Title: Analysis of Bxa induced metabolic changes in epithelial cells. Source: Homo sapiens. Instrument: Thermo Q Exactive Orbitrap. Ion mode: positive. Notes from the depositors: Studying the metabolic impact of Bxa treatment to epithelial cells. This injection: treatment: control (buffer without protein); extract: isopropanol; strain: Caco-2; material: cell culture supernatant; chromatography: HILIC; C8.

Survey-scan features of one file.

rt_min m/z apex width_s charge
1.61 650.281 2.1e4 3 -
1.61 402.213 8.0e4 4 1
1.61 269.248 3.4e4 4 -
1.61 514.192 2.9e4 4 -
1.61 425.145 2.8e4 3 -
1.61 357.311 2.1e4 4 -
1.62 149.060 8.5e4 3 -
1.62 424.306 5.7e4 5 1
1.62 315.123 4.2e4 3 -
1.62 297.243 3.9e4 6 1
1.62 562.286 2.9e4 5 1
1.62 332.150 2.7e4 3 -
1.62 298.311 2.2e4 4 -
1.62 407.016 2.0e5 3 1
1.62 734.277 9.5e4 4 1
1.62 312.254 9.2e4 4 1
1.62 329.280 4.6e4 4 -
1.62 727.407 2.9e4 3 2
1.63 502.265 1.6e5 6 1
1.63 386.210 5.4e4 7 1
1.63 270.279 4.7e4 4 -
1.63 531.130 4.2e4 3 1
1.63 355.285 2.1e4 4 -
1.64 686.266 4.0e4 4 1
1.64 295.227 3.1e4 8 -
1.64 116.053 2.6e4 6 -
1.64 338.212 5.1e4 3 1
1.64 301.249 4.9e4 3 -
1.64 351.180 4.4e4 3 -
1.64 458.275 4.3e4 5 -
1.64 377.196 3.5e4 3 -
1.64 507.200 3.0e4 3 -
1.64 597.219 2.8e4 3 -
1.64 281.081 2.1e4 3 -
1.65 452.228 9.7e4 3 1
1.65 435.201 7.5e4 3 1
1.65 336.196 6.4e4 3 1
1.65 324.196 5.8e4 3 -
1.65 553.187 3.3e4 4 -
1.65 492.223 2.7e4 3 -
1.65 542.224 2.2e4 3 -
1.65 354.207 8.7e4 3 -
1.65 620.365 6.1e4 3 1
1.65 625.320 3.2e4 3 -
1.65 486.343 2.7e4 4 -
1.65 289.195 2.6e4 4 -
1.65 330.264 2.6e4 5 -
1.65 338.111 1.9e4 3 -
1.66 313.238 3.6e4 5 -
1.66 408.223 3.3e4 7 -
1.66 544.218 2.3e4 3 -
1.66 283.227 2.0e4 5 -
1.66 311.185 2.0e4 9 -
1.66 219.195 1.8e5 3 1
1.66 203.091 1.3e5 3 -
1.66 322.180 9.8e4 3 1
1.66 478.205 8.0e4 3 1
1.66 157.050 7.6e4 3 -
1.66 236.222 5.6e4 3 -
1.66 255.196 4.6e4 4 -
1.66 516.329 3.7e4 4 -
1.66 342.301 3.2e4 4 -
1.66 606.349 2.6e4 3 -
1.66 466.176 2.4e4 4 -
1.66 402.249 2.3e4 8 -
1.66 256.191 2.1e4 4 -
1.67 506.297 1.2e5 4 1
1.67 472.266 9.5e4 3 1
1.67 550.270 8.1e4 3 1
1.67 455.239 7.9e4 3 1
1.67 294.155 4.9e4 3 -
1.67 157.086 3.3e4 8 -
1.67 267.196 2.6e4 6 -
1.67 527.194 2.6e4 3 -
1.67 529.206 2.3e4 3 -
1.67 507.222 2.2e4 4 -
1.67 296.165 2.1e4 3 -
1.67 492.281 2.0e4 9 -
1.68 578.318 1.0e5 5 1
1.68 322.186 7.8e4 6 -
1.68 648.629 4.8e4 3 1
1.68 650.645 3.4e4 4 1
1.68 477.221 2.8e4 3 -
1.68 680.267 2.6e4 4 -
1.68 466.265 2.6e4 6 -
1.68 355.210 2.2e4 4 -
1.68 339.192 2.2e4 2 -
1.68 285.206 2.0e4 6 -
1.68 416.192 2.0e4 3 -
1.68 327.217 1.9e4 6 -
1.68 314.269 1.4e5 3 1
1.68 334.186 9.5e4 6 1
1.68 739.363 4.6e4 2 2
1.68 371.134 4.5e4 3 -
1.68 460.182 4.1e4 3 -
1.68 302.196 3.8e4 7 -
1.68 253.180 3.7e4 4 -
1.68 353.123 3.2e4 3 -
1.68 299.112 3.1e4 2 -
1.68 272.201 2.6e4 3 -
1.68 454.265 2.5e4 7 -
1.69 393.116 6.1e4 3 -
1.69 147.080 4.2e4 3 -
1.69 597.272 2.7e4 3 -
1.69 763.435 2.4e4 2 2
1.69 339.179 2.2e4 3 -
1.69 285.170 2.1e4 7 -
1.69 418.244 4.6e4 6 -
1.69 369.183 4.1e4 3 1
1.69 420.260 3.5e4 8 -
1.69 622.614 3.4e4 3 1
1.69 668.313 2.8e4 2 -
1.69 155.047 2.1e4 3 -
1.69 390.249 1.9e4 8 -
1.70 265.104 9.6e4 3 -
1.70 211.109 7.3e4 3 -
1.70 362.218 6.2e4 9 -
1.70 98.984 5.1e4 3 -
1.70 378.213 4.9e4 10 -
1.70 360.202 3.7e4 7 -
1.70 288.181 3.5e4 6 -
1.70 396.223 3.1e4 7 -
1.70 470.260 2.1e4 7 -
1.70 570.303 1.3e5 4 1
1.70 380.228 6.8e4 4 -
1.70 560.234 5.6e4 3 1
1.70 99.044 5.0e4 8 -
1.70 448.255 4.4e4 7 -
1.70 390.213 3.9e4 7 -
1.70 376.197 3.3e4 7 -
1.70 271.190 3.3e4 4 -
1.70 156.138 3.0e4 3 -
1.70 325.274 2.8e4 3 -
1.70 404.228 2.7e4 7 -
1.70 488.271 2.7e4 4 -
1.70 325.201 2.5e4 10 -
1.70 426.133 2.4e4 3 -
1.70 304.212 2.3e4 4 -
1.70 476.286 2.0e4 9 -
1.70 240.232 2.0e4 3 -
1.70 452.249 1.9e4 9 -
1.70 358.223 1.9e4 8 -
1.70 316.212 1.9e4 6 -
1.70 508.276 1.9e4 13 -
1.71 274.084 1.0e5 3 -
1.71 257.057 9.1e4 3 -
1.71 452.213 6.5e4 3 -
1.71 97.065 5.4e4 8 -
1.71 414.234 5.1e4 3 -
1.71 336.202 4.9e4 3 -
1.71 432.192 4.7e4 3 -
1.71 622.344 4.4e4 4 1
1.71 376.233 4.2e4 10 -
1.71 306.191 3.9e4 4 -
1.71 304.176 3.8e4 7 -
1.71 315.134 3.5e4 5 -
1.71 374.218 3.4e4 7 -
1.71 258.170 3.2e4 3 -
1.71 565.190 2.9e4 4 -
1.71 301.165 2.8e4 4 -
1.71 299.185 2.7e4 4 -
1.71 432.260 2.5e4 8 -
1.71 302.160 2.2e4 6 -
1.71 211.133 2.2e4 9 -
1.71 423.275 2.1e4 4 -
1.71 167.107 2.1e4 11 -
1.71 350.218 2.0e4 6 -
1.71 218.048 2.0e4 4 -
1.72 318.191 1.4e5 4 1
1.72 641.261 7.3e4 3 1
1.72 339.301 5.1e4 2 -
1.72 457.169 4.8e4 3 -
1.72 650.339 4.0e4 3 1
1.72 346.223 3.7e4 8 -
1.72 195.138 3.3e4 5 -
1.72 404.265 2.7e4 7 -
1.72 462.270 2.6e4 6 -
1.72 171.102 2.6e4 9 -
1.72 438.270 2.6e4 5 -
1.72 137.096 2.3e4 9 -
1.72 530.369 2.2e4 2 -
1.72 431.228 2.2e4 4 -
1.72 419.189 2.0e4 4 -
1.72 575.258 1.9e4 3 -
1.72 302.115 1.9e4 2 -
1.72 464.213 7.0e4 2 1
1.72 113.060 5.0e4 8 -
1.72 111.080 3.4e4 7 -
1.72 276.144 2.8e4 3 -
1.72 241.143 2.5e4 6 -
1.72 346.186 2.3e4 8 -
1.72 469.169 2.2e4 2 -
1.72 153.091 2.1e4 17 -
1.72 330.191 2.0e4 9 -
1.72 668.812 1.9e4 2 2
1.73 666.836 1.0e5 3 1
1.73 115.075 5.9e4 4 -
1.73 340.197 5.8e4 2 -
1.73 420.223 3.2e4 4 -
1.73 426.234 3.0e4 3 -
1.73 277.101 2.9e4 3 -
1.73 262.165 2.9e4 3 -
1.73 520.510 2.7e4 2 -
1.73 316.176 2.7e4 7 -
1.73 332.207 2.6e4 7 -
1.73 360.238 2.6e4 8 -
1.73 239.164 2.6e4 7 -
1.73 213.149 2.4e4 4 -
1.73 309.205 2.4e4 6 -
1.73 290.196 2.3e4 3 -
1.73 362.181 2.3e4 5 -
1.73 127.075 2.2e4 5 -
1.73 434.239 1.9e5 3 1
1.73 622.308 1.2e5 2 1
1.73 538.520 7.7e4 2 1
1.73 341.196 4.5e4 9 -
1.73 332.171 4.4e4 4 -
1.73 345.152 3.9e4 3 -
1.73 320.171 3.1e4 6 -
1.73 255.159 2.9e4 11 -
1.73 331.175 2.5e4 3 -
1.73 364.197 2.5e4 9 -
1.73 422.239 2.5e4 7 -
1.73 439.194 2.5e4 3 -
1.73 522.292 2.5e4 8 -
1.73 394.208 2.5e4 3 -
1.73 244.154 2.4e4 3 -
1.73 627.263 2.0e4 2 -
1.73 267.123 2.0e4 2 -
1.73 179.107 2.0e4 9 -
1.74 409.180 1.1e5 2 1
1.74 274.165 9.3e4 3 1
1.74 359.207 6.1e4 3 1
1.74 421.233 5.4e4 2 -
1.74 352.197 5.2e4 3 -
1.74 444.309 4.4e4 2 -
1.74 232.133 4.4e4 4 -
1.74 364.233 3.4e4 7 -
1.74 283.191 2.5e4 8 -
1.74 381.189 2.4e4 4 -
1.74 326.306 1.0e5 3 1
1.74 411.163 9.9e4 2 1
1.74 395.233 5.5e4 4 1
1.74 366.373 4.3e4 2 1
1.74 389.181 3.6e4 3 -
1.74 397.184 2.2e4 5 -
1.75 254.212 4.8e4 4 -
1.75 272.149 3.4e4 4 -
1.75 340.358 3.2e4 2 -
1.75 460.270 3.0e4 3 1
1.75 256.227 2.8e4 4 -
1.75 357.153 2.2e4 3 -
1.75 272.222 2.2e4 5 -
1.76 432.239 1.8e5 3 1
1.76 601.247 1.6e5 2 1
1.76 596.292 1.1e5 3 1
1.76 675.677 7.8e4 2 1
1.76 381.218 7.5e4 5 1
1.76 218.118 5.3e4 5 -
1.76 437.194 2.9e4 2 -
1.76 95.085 2.6e4 9 -
1.76 367.202 2.2e4 4 -
1.76 403.194 2.0e4 4 -
1.76 298.274 1.2e5 4 1
1.76 74.037 1.1e5 2 -
1.76 392.228 1.1e5 9 1
1.76 408.309 8.4e4 2 1
1.76 694.365 7.7e4 3 1
1.76 375.202 5.2e4 5 1
1.76 74.148 4.8e4 3 -
1.76 74.149 4.0e4 3 -
1.76 687.263 2.6e4 3 -
1.77 431.385 6.1e4 3 1
1.77 163.148 4.6e4 3 -
1.77 628.184 3.5e4 3 1
1.77 181.159 2.9e4 3 -
1.77 227.164 2.8e4 3 -
1.77 175.148 2.1e4 4 -
1.77 285.095 1.6e5 3 1
1.77 191.143 1.6e5 3 1
1.77 74.037 1.4e5 2 -
1.77 173.132 1.1e5 3 1
1.77 370.296 6.2e4 3 1
1.77 209.177 4.1e4 3 -
1.77 419.228 2.9e4 3 -
1.78 404.220 1.2e5 2 1
1.78 464.249 9.2e4 5 1
1.78 451.218 4.7e4 3 -
1.78 320.207 3.9e4 6 -
1.78 260.149 3.8e4 5 -
1.78 211.169 3.6e4 4 -
1.78 193.159 3.6e4 4 -
1.78 214.180 3.3e4 5 -
1.78 237.185 3.2e4 7 -
1.78 432.251 3.1e4 2 -
1.78 242.175 2.2e4 3 -
1.78 439.215 1.9e4 3 -
1.78 369.080 2.0e5 2 1
1.78 471.163 1.8e5 3 1
1.78 385.147 1.1e5 4 1
1.78 112.558 6.4e4 3 -
1.78 112.559 5.7e4 3 -
1.78 476.250 5.0e4 3 1
1.78 508.312 4.8e4 3 -
1.78 398.239 2.8e4 4 -
1.78 565.567 2.7e4 3 -
1.78 317.123 1.9e4 2 -
1.78 564.302 1.9e4 4 -
1.79 380.192 1.7e5 3 1
1.79 310.311 5.4e4 3 1
1.79 447.279 2.0e4 3 -
1.79 270.243 1.2e5 5 1
1.79 363.165 7.2e4 3 -
1.79 662.304 4.6e4 3 1
1.79 496.240 3.7e4 3 -
1.79 356.280 2.5e4 3 -
1.79 522.255 2.4e4 3 -
1.80 290.160 9.1e4 4 1
1.80 404.207 5.9e4 3 1
1.80 295.111 5.2e4 3 -
1.80 239.089 4.3e4 2 -
1.80 297.254 3.7e4 3 -
1.80 710.360 3.2e4 3 1
1.80 200.164 2.0e4 4 -
1.80 730.340 1.5e5 4 1
1.80 173.453 2.5e4 4 -
1.80 735.296 2.4e4 2 -
1.80 561.312 2.1e4 5 -
1.81 450.268 3.9e4 5 -
1.81 263.667 3.2e4 2 -
1.81 650.323 3.1e4 4 -
1.81 381.148 2.3e4 2 -
1.81 325.025 2.0e4 3 -
1.81 354.337 7.1e4 3 1
1.81 282.279 3.1e4 3 -
1.81 74.096 3.1e4 5 -
1.81 329.158 2.5e4 3 -
1.81 537.536 2.0e4 3 -
1.82 324.202 6.6e4 3 -
1.82 338.093 6.3e4 5 -
1.83 283.051 1.9e5 3 -
1.83 487.974 1.7e5 2 -
1.83 494.260 1.5e5 3 1
1.83 280.999 3.7e4 3 -
1.83 364.343 3.2e4 3 -
1.83 264.740 3.1e4 3 -
1.83 192.138 2.7e4 3 -
1.83 524.254 2.1e4 3 -
1.83 281.035 1.2e5 4 -
1.83 256.003 9.6e4 4 -
1.83 529.000 7.2e4 3 -
1.83 304.015 3.7e4 3 -
1.83 460.963 3.3e4 2 -
1.83 263.667 3.3e4 2 -
1.83 266.350 3.3e4 4 -
1.83 296.046 2.0e4 4 -
1.84 308.046 1.2e5 3 -
1.84 286.986 1.0e5 4 -
1.84 350.327 6.0e4 3 1
1.84 355.048 4.9e4 4 -
1.84 333.300 3.0e4 3 -
1.84 393.203 2.2e4 4 -
1.84 220.060 2.1e4 2 -
1.84 352.322 1.9e5 3 1
1.84 335.106 1.4e5 6 1
1.84 336.202 1.2e5 4 1
1.84 783.389 9.8e4 2 2
1.84 355.076 6.7e4 4 -
1.84 436.218 5.3e4 3 -
1.84 409.180 3.5e4 6 -
1.84 422.151 2.9e4 2 -
1.84 265.267 2.9e4 3 -
1.84 454.989 2.6e4 4 -
1.84 368.316 2.6e4 2 -
1.84 173.452 2.5e4 2 -
1.84 389.115 2.3e4 3 -
1.84 264.737 2.0e4 1 -
1.84 160.043 2.0e4 6 -
1.84 496.995 1.9e4 6 -
1.85 436.255 1.5e5 3 1
1.85 640.318 1.4e5 3 1
1.85 249.206 1.1e5 3 1
1.85 572.092 9.1e4 4 1
1.85 240.087 3.4e4 2 -
1.85 333.145 2.9e4 4 1
1.85 542.272 2.9e4 3 -
1.85 331.176 2.4e4 3 -
1.85 251.128 2.0e4 5 -
1.85 158.154 1.5e5 3 1
1.85 519.196 6.8e4 3 1
1.85 319.285 6.0e4 2 -
1.85 176.071 4.9e4 3 -
1.85 225.112 2.2e4 7 -
1.86 278.160 1.9e5 3 1
1.86 675.339 1.8e5 3 2
1.86 261.134 1.6e5 2 1
1.86 336.311 9.7e4 2 1
1.86 359.218 8.5e4 3 1
1.86 230.154 5.9e4 2 -
1.86 448.234 2.5e4 3 -
